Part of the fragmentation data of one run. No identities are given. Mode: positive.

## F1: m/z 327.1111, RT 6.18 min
- 210.069; 36
- 234.068; 49
- 236.085; 37
- 247.080; 31
- 248.086; 35
- 250.097; 39
- 276.113; 100
- 277.118; 33
- 292.142; 61
- 312.089; 53

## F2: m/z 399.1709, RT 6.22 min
- 286.103; 19
- 298.136; 18
- 328.172; 22
- 337.175; 22
- 341.139; 26
- 366.115; 61
- 381.129; 38
- 396.156; 100
- 397.158; 44
- 399.167; 22

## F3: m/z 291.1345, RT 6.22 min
- 155.037; 50
- 165.979; 59
- 182.078; 100
- 210.067; 69
- 230.072; 54
- 233.090; 81
- 236.120; 90
- 237.126; 79
- 252.144; 86
- 263.113; 55

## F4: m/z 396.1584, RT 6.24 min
- 278.161; 6
- 314.090; 8
- 326.086; 11
- 337.174; 11
- 340.100; 10
- 366.114; 43
- 367.114; 13
- 381.135; 21
- 394.188; 8
- 396.157; 100

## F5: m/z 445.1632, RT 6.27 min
- 258.104; 30
- 274.133; 21
- 286.130; 28
- 303.121; 32
- 312.147; 100
- 327.168; 76
- 342.190; 92
- 343.195; 26
- 409.189; 75
- 445.161; 30

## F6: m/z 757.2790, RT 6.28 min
- 327.168; 5
- 335.097; 100
- 336.098; 20
- 342.192; 11
- 387.207; 5
- 409.188; 12
- 410.191; 4
- 445.163; 28
- 446.166; 9
- 447.160; 9

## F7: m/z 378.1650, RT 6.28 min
- 252.107; 65
- 260.119; 70
- 265.105; 53
- 315.132; 64
- 328.180; 75
- 346.111; 68
- 348.118; 81
- 349.124; 61
- 358.184; 75
- 363.140; 100

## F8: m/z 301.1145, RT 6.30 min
- 180.065; 100
- 181.061; 28
- 204.057; 27
- 206.065; 32
- 232.091; 29
- 235.045; 23
- 240.087; 23
- 253.052; 23
- 283.108; 30
- 301.114; 91

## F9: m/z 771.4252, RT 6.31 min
- 301.117; 2
- 335.093; 10
- 358.185; 2
- 398.176; 8
- 412.164; 2
- 425.178; 1
- 459.160; 2
- 461.152; 4
- 685.327; 2
- 771.425; 100

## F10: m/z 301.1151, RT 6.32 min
- 180.062; 91
- 218.076; 64
- 220.087; 33
- 231.077; 28
- 232.086; 47
- 246.099; 33
- 248.121; 27
- 275.130; 26
- 288.135; 24
- 301.115; 100

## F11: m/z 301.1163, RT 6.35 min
- 169.057; 89
- 218.074; 34
- 219.087; 38
- 220.086; 49
- 259.111; 44
- 262.138; 52
- 274.132; 75
- 276.150; 100
- 278.163; 58
- 301.115; 80

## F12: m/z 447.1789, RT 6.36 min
- 260.120; 13
- 276.148; 24
- 293.138; 10
- 321.165; 11
- 344.207; 36
- 389.223; 42
- 390.228; 10
- 411.204; 100
- 412.205; 32
- 447.177; 29

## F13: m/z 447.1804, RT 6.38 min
- 250.134; 15
- 260.118; 15
- 276.148; 35
- 321.166; 14
- 344.207; 39
- 389.223; 49
- 390.226; 14
- 411.204; 100
- 412.207; 31
- 447.177; 42

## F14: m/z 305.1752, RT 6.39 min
- 169.059; 17
- 194.076; 7
- 234.102; 17
- 262.135; 13
- 274.134; 24
- 275.136; 7
- 276.146; 14
- 277.148; 7
- 278.163; 13
- 305.173; 100

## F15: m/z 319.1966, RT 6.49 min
- 182.089; 14
- 217.066; 15
- 233.091; 14
- 237.037; 13
- 254.098; 16
- 256.094; 12
- 264.113; 13
- 279.136; 13
- 297.167; 13
- 319.195; 100

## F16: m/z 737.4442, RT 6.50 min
- 264.149; 4
- 282.161; 20
- 283.166; 3
- 341.141; 21
- 342.143; 9
- 346.240; 11
- 369.142; 3
- 413.218; 8
- 735.344; 3
- 737.444; 100

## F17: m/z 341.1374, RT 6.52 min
- 206.065; 41
- 219.078; 59
- 220.090; 56
- 233.089; 47
- 246.106; 50
- 247.096; 47
- 261.122; 39
- 262.137; 69
- 274.133; 75
- 339.136; 100

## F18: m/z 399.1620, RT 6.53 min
- 278.162; 27
- 288.105; 45
- 303.138; 86
- 304.139; 29
- 326.157; 43
- 348.090; 38
- 366.107; 40
- 369.671; 100
- 370.168; 82
- 384.110; 61

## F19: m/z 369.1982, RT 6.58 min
- 258.100; 10
- 284.109; 14
- 285.108; 17
- 299.128; 100
- 300.132; 24
- 301.139; 9
- 314.152; 9
- 339.155; 21
- 354.175; 14
- 369.193; 83

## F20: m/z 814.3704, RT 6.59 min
- 338.100; 52
- 339.102; 16
- 340.116; 42
- 385.192; 52
- 386.195; 18
- 403.203; 100
- 404.203; 30
- 410.152; 17
- 423.168; 20
- 814.360; 20

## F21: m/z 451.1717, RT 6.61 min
- 322.088; 23
- 392.142; 36
- 394.142; 14
- 395.161; 22
- 410.151; 35
- 411.158; 15
- 412.148; 13
- 415.199; 19
- 433.156; 17
- 451.175; 100

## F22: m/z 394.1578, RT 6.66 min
- 236.119; 37
- 262.098; 35
- 272.087; 65
- 273.094; 33
- 288.111; 100
- 289.119; 42
- 298.126; 41
- 328.175; 51
- 378.128; 57
- 392.140; 73

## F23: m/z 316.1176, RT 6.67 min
- 224.087; 27
- 237.087; 23
- 251.108; 50
- 252.151; 31
- 254.134; 23
- 265.124; 63
- 266.119; 46
- 280.146; 51
- 301.099; 31
- 316.113; 100

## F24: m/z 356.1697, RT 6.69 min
- 246.104; 12
- 257.097; 11
- 258.101; 18
- 269.095; 11
- 270.101; 19
- 298.127; 22
- 313.151; 23
- 328.176; 100
- 329.180; 32
- 356.169; 22

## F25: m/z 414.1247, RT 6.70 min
- 252.112; 21
- 272.116; 16
- 280.136; 15
- 298.120; 20
- 313.159; 27
- 328.176; 100
- 329.177; 20
- 347.180; 18
- 356.171; 77
- 357.173; 19

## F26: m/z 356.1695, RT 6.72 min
- 270.098; 38
- 272.120; 46
- 283.112; 50
- 298.127; 100
- 313.154; 65
- 326.128; 76
- 328.177; 70
- 341.151; 38
- 344.168; 42
- 356.171; 57

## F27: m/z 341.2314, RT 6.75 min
- 194.074; 6
- 218.073; 6
- 222.106; 9
- 232.087; 8
- 277.105; 6
- 282.151; 19
- 293.209; 6
- 312.141; 13
- 321.168; 7
- 341.235; 100

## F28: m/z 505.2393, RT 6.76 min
- 210.102; 15
- 274.090; 47
- 284.113; 18
- 286.104; 15
- 289.103; 18
- 313.148; 16
- 325.153; 16
- 354.954; 16
- 469.213; 24
- 505.240; 100

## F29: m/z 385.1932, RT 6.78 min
- 232.088; 27
- 246.098; 28
- 272.104; 26
- 274.083; 79
- 288.106; 44
- 289.111; 100
- 312.144; 24
- 340.160; 25
- 342.189; 25
- 385.197; 31

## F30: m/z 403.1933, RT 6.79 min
- 271.108; 29
- 337.140; 37
- 352.160; 29
- 353.166; 94
- 354.170; 30
- 367.183; 40
- 373.113; 34
- 387.127; 100
- 388.130; 73
- 389.132; 51

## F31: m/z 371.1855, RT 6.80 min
- 285.113; 50
- 299.127; 36
- 312.144; 27
- 313.150; 27
- 324.128; 20
- 339.156; 34
- 353.167; 100
- 354.174; 31
- 369.193; 44
- 371.184; 85

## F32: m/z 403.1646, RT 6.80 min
- 228.065; 40
- 311.126; 45
- 312.144; 49
- 337.140; 52
- 353.169; 76
- 367.181; 61
- 387.129; 100
- 388.140; 79
- 389.132; 56
- 400.127; 42

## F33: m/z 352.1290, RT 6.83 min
- 196.058; 23
- 222.072; 28
- 236.080; 30
- 238.108; 21
- 252.116; 18
- 278.130; 100
- 295.100; 18
- 326.125; 33
- 337.099; 40
- 349.223; 18

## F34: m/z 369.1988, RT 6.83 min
- 258.104; 53
- 284.109; 32
- 285.112; 31
- 299.127; 87
- 300.136; 29
- 312.145; 100
- 313.149; 34
- 327.169; 31
- 339.152; 59
- 369.197; 73

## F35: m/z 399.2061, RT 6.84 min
- 158.067; 8
- 194.075; 7
- 208.088; 13
- 261.082; 10
- 262.088; 11
- 263.093; 15
- 278.163; 17
- 382.182; 11
- 397.133; 11
- 399.207; 100

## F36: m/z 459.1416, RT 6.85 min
- 288.144; 8
- 340.178; 8
- 358.184; 15
- 359.183; 7
- 416.145; 6
- 423.166; 20
- 424.171; 8
- 456.206; 7
- 457.204; 12
- 459.141; 100

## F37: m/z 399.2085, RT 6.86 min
- 227.062; 15
- 239.124; 10
- 261.075; 17
- 262.087; 9
- 263.096; 9
- 278.164; 18
- 279.166; 14
- 311.155; 9
- 382.183; 9
- 399.207; 100

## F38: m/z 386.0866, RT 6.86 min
- 233.080; 84
- 234.093; 76
- 246.094; 67
- 274.123; 65
- 275.121; 79
- 276.121; 60
- 301.144; 87
- 302.151; 65
- 318.146; 96
- 331.151; 100

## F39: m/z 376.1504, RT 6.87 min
- 264.121; 7
- 290.124; 5
- 295.114; 7
- 298.133; 6
- 310.133; 8
- 346.104; 100
- 347.109; 26
- 348.100; 29
- 361.123; 22
- 362.141; 7

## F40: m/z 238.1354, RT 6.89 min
- 155.060; 14
- 166.041; 13
- 167.054; 95
- 168.055; 21
- 178.144; 12
- 180.060; 100
- 181.066; 31
- 192.045; 14
- 194.083; 12
- 204.066; 12

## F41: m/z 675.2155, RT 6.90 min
- 300.100; 33
- 356.178; 29
- 383.177; 90
- 384.177; 45
- 401.188; 30
- 419.151; 100
- 457.135; 66
- 475.108; 30
- 493.124; 49
- 511.123; 29

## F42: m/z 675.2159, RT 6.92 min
- 328.172; 41
- 383.173; 100
- 401.188; 64
- 419.149; 54
- 421.141; 41
- 439.127; 36
- 457.146; 38
- 475.102; 48
- 493.115; 76
- 511.126; 73

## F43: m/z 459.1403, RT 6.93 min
- 259.099; 55
- 289.108; 58
- 317.135; 42
- 328.176; 37
- 358.183; 43
- 383.173; 100
- 385.193; 42
- 416.137; 42
- 433.145; 37
- 459.139; 51

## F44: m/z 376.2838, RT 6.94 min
- 235.108; 6
- 295.107; 7
- 298.124; 5
- 310.134; 15
- 346.105; 64
- 347.104; 12
- 348.105; 19
- 361.123; 16
- 363.134; 5
- 376.284; 100

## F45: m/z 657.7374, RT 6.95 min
- 234.102; 28
- 236.106; 37
- 266.142; 33
- 305.142; 30
- 340.178; 29
- 369.191; 48
- 376.281; 100
- 419.158; 46
- 477.115; 34
- 655.317; 51

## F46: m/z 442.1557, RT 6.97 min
- 209.095; 42
- 260.113; 33
- 285.108; 32
- 286.128; 37
- 302.134; 32
- 369.209; 48
- 371.138; 42
- 379.113; 35
- 394.139; 66
- 412.152; 100

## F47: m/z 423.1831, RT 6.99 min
- 244.077; 10
- 259.099; 12
- 301.143; 100
- 302.144; 19
- 337.115; 29
- 339.111; 9
- 340.113; 17
- 355.126; 28
- 357.122; 10
- 423.184; 8

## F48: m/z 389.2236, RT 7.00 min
- 221.087; 22
- 252.115; 33
- 253.110; 47
- 286.132; 29
- 303.156; 100
- 304.160; 29
- 306.158; 52
- 321.169; 55
- 322.165; 23
- 389.222; 44

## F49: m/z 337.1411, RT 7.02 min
- 182.076; 24
- 208.094; 32
- 220.087; 23
- 234.104; 36
- 236.121; 22
- 248.118; 29
- 263.140; 24
- 278.164; 100
- 279.167; 28
- 337.142; 76

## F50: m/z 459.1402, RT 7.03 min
- 290.151; 28
- 312.143; 11
- 360.199; 60
- 361.205; 13
- 382.184; 14
- 396.160; 27
- 397.161; 13
- 423.164; 20
- 457.303; 21
- 459.137; 100

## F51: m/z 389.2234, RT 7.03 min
- 252.114; 62
- 253.110; 49
- 271.104; 35
- 288.143; 30
- 303.156; 100
- 304.162; 45
- 306.158; 47
- 312.146; 37
- 321.163; 75
- 389.222; 49

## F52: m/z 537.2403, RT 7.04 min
- 278.138; 29
- 296.130; 31
- 340.167; 47
- 376.187; 38
- 377.199; 25
- 394.158; 85
- 412.166; 100
- 414.172; 43
- 501.272; 58
- 535.278; 86

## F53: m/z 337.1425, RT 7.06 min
- 167.043; 20
- 201.026; 100
- 202.029; 16
- 213.025; 12
- 276.150; 13
- 278.163; 25
- 279.166; 12
- 289.143; 13
- 335.124; 14
- 337.142; 53

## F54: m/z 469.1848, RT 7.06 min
- 289.109; 41
- 321.130; 62
- 335.141; 44
- 356.169; 64
- 392.142; 68
- 410.151; 70
- 415.200; 41
- 437.158; 39
- 451.173; 100
- 452.176; 36

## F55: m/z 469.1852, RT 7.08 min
- 257.087; 37
- 321.130; 55
- 356.170; 51
- 392.141; 83
- 394.140; 44
- 410.151; 71
- 415.201; 51
- 427.195; 37
- 437.156; 49
- 451.172; 100

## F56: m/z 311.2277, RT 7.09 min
- 234.102; 20
- 257.084; 20
- 271.121; 19
- 281.153; 18
- 282.116; 16
- 283.091; 18
- 284.126; 24
- 288.111; 18
- 296.229; 16
- 311.229; 100

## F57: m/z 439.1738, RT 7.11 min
- 247.110; 25
- 262.135; 100
- 263.132; 19
- 265.122; 39
- 280.143; 70
- 316.120; 40
- 318.113; 22
- 392.140; 37
- 410.152; 44
- 412.158; 42

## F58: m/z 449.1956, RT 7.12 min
- 223.070; 22
- 250.131; 29
- 279.120; 42
- 324.122; 42
- 326.113; 26
- 343.149; 44
- 344.200; 38
- 380.181; 100
- 381.166; 31
- 382.167; 43

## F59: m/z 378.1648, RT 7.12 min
- 246.101; 41
- 260.118; 64
- 261.126; 39
- 312.149; 64
- 328.175; 100
- 342.193; 61
- 348.122; 79
- 349.124; 25
- 363.141; 74
- 378.165; 83

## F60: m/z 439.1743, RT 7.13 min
- 262.134; 66
- 280.142; 73
- 305.100; 61
- 306.111; 36
- 356.167; 40
- 392.143; 64
- 394.142; 43
- 410.150; 100
- 412.152; 49
- 437.180; 36

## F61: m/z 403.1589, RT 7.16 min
- 284.106; 11
- 296.111; 16
- 299.128; 70
- 300.130; 19
- 337.137; 25
- 352.161; 16
- 353.169; 48
- 354.173; 15
- 367.185; 17
- 403.159; 100

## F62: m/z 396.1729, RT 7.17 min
- 210.070; 54
- 250.099; 29
- 262.100; 20
- 264.115; 25
- 276.115; 23
- 290.127; 29
- 292.140; 34
- 304.142; 36
- 360.201; 59
- 396.172; 100

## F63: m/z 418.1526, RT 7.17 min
- 233.098; 57
- 253.109; 73
- 291.125; 59
- 292.147; 85
- 293.143; 51
- 301.135; 53
- 313.115; 97
- 323.098; 50
- 360.198; 100
- 392.215; 50

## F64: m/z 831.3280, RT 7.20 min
- 299.130; 5
- 342.191; 5
- 369.200; 68
- 370.203; 16
- 391.180; 31
- 392.180; 9
- 427.155; 100
- 428.159; 31
- 429.151; 27
- 430.152; 5

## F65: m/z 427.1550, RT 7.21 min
- 299.125; 47
- 300.131; 15
- 312.143; 7
- 313.138; 7
- 328.173; 24
- 339.149; 9
- 342.194; 7
- 369.196; 100
- 370.205; 32
- 391.179; 17

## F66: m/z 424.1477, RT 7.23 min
- 299.126; 62
- 300.139; 18
- 328.176; 28
- 337.140; 16
- 339.152; 16
- 354.148; 16
- 367.191; 22
- 369.199; 100
- 370.193; 13
- 391.178; 24

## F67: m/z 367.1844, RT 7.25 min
- 257.090; 12
- 286.120; 12
- 298.119; 15
- 312.048; 13
- 324.129; 15
- 324.295; 18
- 327.186; 13
- 337.137; 100
- 338.143; 14
- 367.181; 79

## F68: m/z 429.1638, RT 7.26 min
- 299.130; 26
- 367.211; 17
- 369.199; 100
- 370.201; 24
- 382.169; 20
- 385.237; 20
- 391.171; 23
- 393.196; 21
- 427.159; 20
- 429.167; 77

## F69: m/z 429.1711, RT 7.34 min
- 197.105; 20
- 210.068; 24
- 287.122; 28
- 301.112; 31
- 302.088; 25
- 303.155; 27
- 313.119; 22
- 380.188; 52
- 427.203; 93
- 429.172; 100

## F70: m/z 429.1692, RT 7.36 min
- 236.117; 7
- 250.132; 13
- 263.150; 8
- 301.112; 16
- 315.097; 7
- 344.208; 9
- 380.193; 7
- 393.200; 10
- 427.209; 100
- 429.174; 31

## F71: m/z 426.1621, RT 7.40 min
- 244.073; 22
- 274.134; 25
- 285.117; 21
- 288.140; 36
- 301.142; 100
- 302.135; 27
- 311.153; 29
- 324.121; 39
- 337.121; 32
- 355.125; 32

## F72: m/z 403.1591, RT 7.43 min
- 243.067; 25
- 250.136; 20
- 296.104; 19
- 299.130; 34
- 326.162; 100
- 339.129; 29
- 344.210; 18
- 353.167; 38
- 380.181; 64
- 403.157; 33

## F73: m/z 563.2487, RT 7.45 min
- 234.121; 1
- 296.170; 2
- 415.204; 1
- 504.197; 2
- 509.271; 2
- 527.285; 8
- 528.284; 2
- 559.285; 1
- 561.275; 2
- 563.254; 100

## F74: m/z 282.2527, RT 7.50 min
- 207.082; 34
- 218.066; 49
- 220.099; 32
- 241.074; 61
- 247.219; 100
- 249.131; 37
- 250.088; 68
- 263.130; 32
- 265.230; 46
- 282.256; 85

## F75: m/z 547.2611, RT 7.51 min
- 218.130; 2
- 363.210; 2
- 417.218; 1
- 433.162; 1
- 436.263; 4
- 493.271; 2
- 511.284; 10
- 512.295; 3
- 545.357; 39
- 547.261; 100

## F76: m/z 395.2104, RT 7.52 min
- 207.091; 11
- 241.108; 12
- 287.073; 12
- 301.124; 12
- 307.104; 23
- 315.345; 14
- 319.206; 13
- 330.199; 13
- 345.182; 19
- 395.210; 100

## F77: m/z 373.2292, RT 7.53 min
- 236.119; 21
- 249.124; 21
- 250.136; 53
- 252.149; 25
- 262.132; 36
- 264.149; 22
- 276.147; 20
- 305.173; 21
- 346.221; 100
- 347.223; 32

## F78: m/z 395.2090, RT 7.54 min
- 208.093; 12
- 262.135; 13
- 272.119; 19
- 276.141; 14
- 312.082; 11
- 315.130; 16
- 329.123; 12
- 346.213; 15
- 392.271; 13
- 395.210; 100

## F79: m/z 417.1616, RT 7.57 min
- 220.090; 21
- 235.116; 20
- 278.159; 28
- 321.076; 100
- 322.081; 50
- 344.180; 23
- 346.223; 42
- 358.172; 34
- 413.286; 37
- 414.286; 57

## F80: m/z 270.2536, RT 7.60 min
- 204.057; 7
- 210.102; 8
- 218.058; 8
- 234.083; 8
- 236.116; 7
- 239.024; 8
- 239.103; 7
- 250.140; 8
- 268.085; 6
- 270.255; 100

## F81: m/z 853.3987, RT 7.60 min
- 270.967; 7
- 328.999; 6
- 410.148; 17
- 412.165; 10
- 583.207; 28
- 584.198; 9
- 597.189; 10
- 849.393; 7
- 851.371; 21
- 853.408; 100

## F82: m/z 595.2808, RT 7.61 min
- 280.109; 44
- 328.115; 70
- 368.142; 93
- 392.144; 47
- 410.150; 100
- 428.159; 85
- 541.293; 41
- 559.305; 94
- 560.308; 53
- 595.280; 78

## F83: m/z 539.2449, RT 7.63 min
- 239.211; 23
- 252.150; 21
- 274.131; 22
- 313.244; 59
- 355.058; 26
- 423.688; 22
- 456.147; 22
- 497.311; 22
- 537.228; 40
- 539.253; 100

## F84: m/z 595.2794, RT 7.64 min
- 280.106; 38
- 328.119; 50
- 368.143; 83
- 392.150; 35
- 410.154; 98
- 412.146; 43
- 428.163; 77
- 559.308; 100
- 560.305; 52
- 595.283; 75

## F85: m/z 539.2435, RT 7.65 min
- 181.066; 28
- 239.211; 89
- 251.099; 27
- 274.121; 30
- 313.245; 100
- 358.080; 29
- 500.230; 31
- 519.227; 33
- 520.220; 28
- 537.253; 29

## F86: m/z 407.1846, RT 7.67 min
- 271.101; 31
- 276.149; 32
- 285.114; 96
- 301.144; 68
- 312.120; 59
- 328.172; 34
- 369.197; 100
- 370.204; 39
- 380.182; 73
- 389.148; 42

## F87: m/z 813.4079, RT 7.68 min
- 340.170; 25
- 358.187; 51
- 374.173; 25
- 378.173; 24
- 403.201; 79
- 404.200; 28
- 441.251; 29
- 587.412; 100
- 809.453; 30
- 810.345; 38

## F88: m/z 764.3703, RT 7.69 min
- 340.174; 38
- 342.192; 23
- 355.126; 100
- 356.129; 26
- 357.122; 31
- 395.213; 70
- 423.187; 26
- 761.353; 18
- 762.384; 24
- 764.373; 71

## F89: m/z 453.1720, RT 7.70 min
- 250.138; 34
- 344.205; 24
- 380.180; 100
- 381.182; 37
- 382.178; 41
- 384.103; 18
- 385.112; 47
- 386.118; 29
- 387.118; 24
- 453.172; 81

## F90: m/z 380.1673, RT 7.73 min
- 260.119; 64
- 312.147; 38
- 328.175; 91
- 329.178; 19
- 348.122; 80
- 350.119; 21
- 363.141; 100
- 364.144; 26
- 365.137; 42
- 378.163; 35

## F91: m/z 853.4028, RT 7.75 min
- 410.150; 5
- 412.166; 5
- 583.207; 30
- 584.206; 11
- 585.211; 6
- 597.184; 7
- 849.392; 8
- 850.384; 6
- 851.387; 19
- 853.404; 100

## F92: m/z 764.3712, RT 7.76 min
- 340.178; 27
- 342.194; 26
- 355.127; 100
- 356.125; 21
- 357.124; 34
- 395.206; 61
- 423.182; 22
- 761.344; 23
- 762.388; 35
- 764.381; 77

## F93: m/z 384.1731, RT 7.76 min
- 236.110; 14
- 251.116; 17
- 292.136; 21
- 318.157; 17
- 319.156; 19
- 333.174; 31
- 348.198; 70
- 352.121; 17
- 369.144; 48
- 384.177; 100

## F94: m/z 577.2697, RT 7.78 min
- 220.144; 1
- 288.153; 1
- 342.113; 2
- 523.286; 3
- 524.297; 2
- 541.299; 9
- 542.297; 3
- 543.307; 1
- 575.340; 1
- 577.271; 100

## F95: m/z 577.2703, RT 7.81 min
- 196.086; 2
- 198.071; 1
- 292.140; 2
- 293.165; 1
- 412.194; 1
- 467.271; 1
- 523.285; 1
- 541.297; 8
- 542.299; 2
- 577.270; 100

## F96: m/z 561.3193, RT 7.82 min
- 280.110; 22
- 294.152; 37
- 324.128; 20
- 334.190; 24
- 348.204; 32
- 358.182; 45
- 376.193; 100
- 377.191; 28
- 394.202; 70
- 543.313; 21

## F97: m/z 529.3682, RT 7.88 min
- 220.088; 12
- 221.100; 14
- 233.089; 11
- 234.106; 15
- 276.145; 40
- 282.121; 11
- 360.201; 62
- 361.200; 13
- 378.204; 21
- 529.367; 100

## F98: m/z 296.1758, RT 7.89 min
- 213.094; 12
- 228.115; 16
- 239.110; 8
- 240.115; 46
- 241.120; 14
- 253.124; 10
- 266.130; 10
- 268.181; 13
- 281.151; 8
- 296.175; 100

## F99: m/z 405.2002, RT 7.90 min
- 276.144; 9
- 278.167; 33
- 279.166; 14
- 289.140; 14
- 303.157; 10
- 320.119; 15
- 337.142; 100
- 338.148; 17
- 339.141; 11
- 389.169; 14

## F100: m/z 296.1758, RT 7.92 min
- 213.093; 9
- 224.088; 6
- 228.115; 15
- 240.115; 37
- 241.121; 12
- 253.125; 7
- 266.130; 8
- 268.181; 17
- 281.150; 9
- 296.176; 100

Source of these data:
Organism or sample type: Cyanobacteria
MS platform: microTOF LC
Preparation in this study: Crude extracts and 75% and 100% MeOH fractions after C8 chromatography; analysed by LC-MS on a microTOF LC instrument.
Sample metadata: method: microTOF LC; setting: freshwater; material: culture extract
Project: Freshwater Cyanobacteria Crudes and Fractions University of Hawaii at Manoa
